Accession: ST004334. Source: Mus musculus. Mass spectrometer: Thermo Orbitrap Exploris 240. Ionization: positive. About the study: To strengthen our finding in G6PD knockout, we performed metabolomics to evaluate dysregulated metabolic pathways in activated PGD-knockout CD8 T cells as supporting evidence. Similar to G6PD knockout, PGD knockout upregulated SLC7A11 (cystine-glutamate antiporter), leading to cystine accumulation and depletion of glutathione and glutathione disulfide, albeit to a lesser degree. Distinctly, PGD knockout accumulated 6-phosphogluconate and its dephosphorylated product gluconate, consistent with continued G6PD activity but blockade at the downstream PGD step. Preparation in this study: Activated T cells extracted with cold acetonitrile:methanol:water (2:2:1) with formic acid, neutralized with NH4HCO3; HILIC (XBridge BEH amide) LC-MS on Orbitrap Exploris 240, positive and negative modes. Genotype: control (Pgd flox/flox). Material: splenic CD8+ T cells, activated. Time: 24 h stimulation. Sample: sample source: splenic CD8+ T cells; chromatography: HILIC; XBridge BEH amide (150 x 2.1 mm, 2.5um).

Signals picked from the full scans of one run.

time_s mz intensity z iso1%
797 187.001 2.8e5 - -
797 345.084 2.7e5 - -
797 190.118 1.7e5 - -
797 630.071 1.3e5 - -
797 741.126 1.1e5 - -
797 355.092 4.3e4 - -
799 156.102 2.2e5 - -
799 346.020 1.5e5 - -
800 420.969 1.7e5 - -
800 348.070 1.6e5 - -
800 625.115 1.1e5 - -
800 261.144 9.0e4 - -
800 422.965 8.0e4 - -
800 392.974 7.0e4 - -
800 204.088 4.9e4 - -
800 234.097 3.8e4 - -
801 287.932 4.3e5 - -
801 318.077 3.0e5 - -
801 304.958 2.4e5 - -
801 323.102 1.7e5 - -
801 289.927 1.6e5 - -
801 137.983 1.5e5 - -
801 402.926 1.1e5 - -
801 210.196 1.0e5 - -
801 306.954 8.9e4 - -
801 328.958 8.3e4 - -
801 362.946 6.1e4 - -
801 202.997 4.9e4 - -
801 876.881 4.7e4 2 101
801 205.082 4.5e4 - -
801 330.954 4.1e4 - -
801 239.088 3.9e4 - -
802 241.155 5.1e5 1 11
802 249.002 3.6e5 1 7
802 284.207 2.8e5 1 14
802 198.053 2.6e5 - -
802 173.021 2.2e5 - -
802 156.027 1.7e5 - -
802 171.005 1.1e5 - -
802 227.657 1.1e5 - -
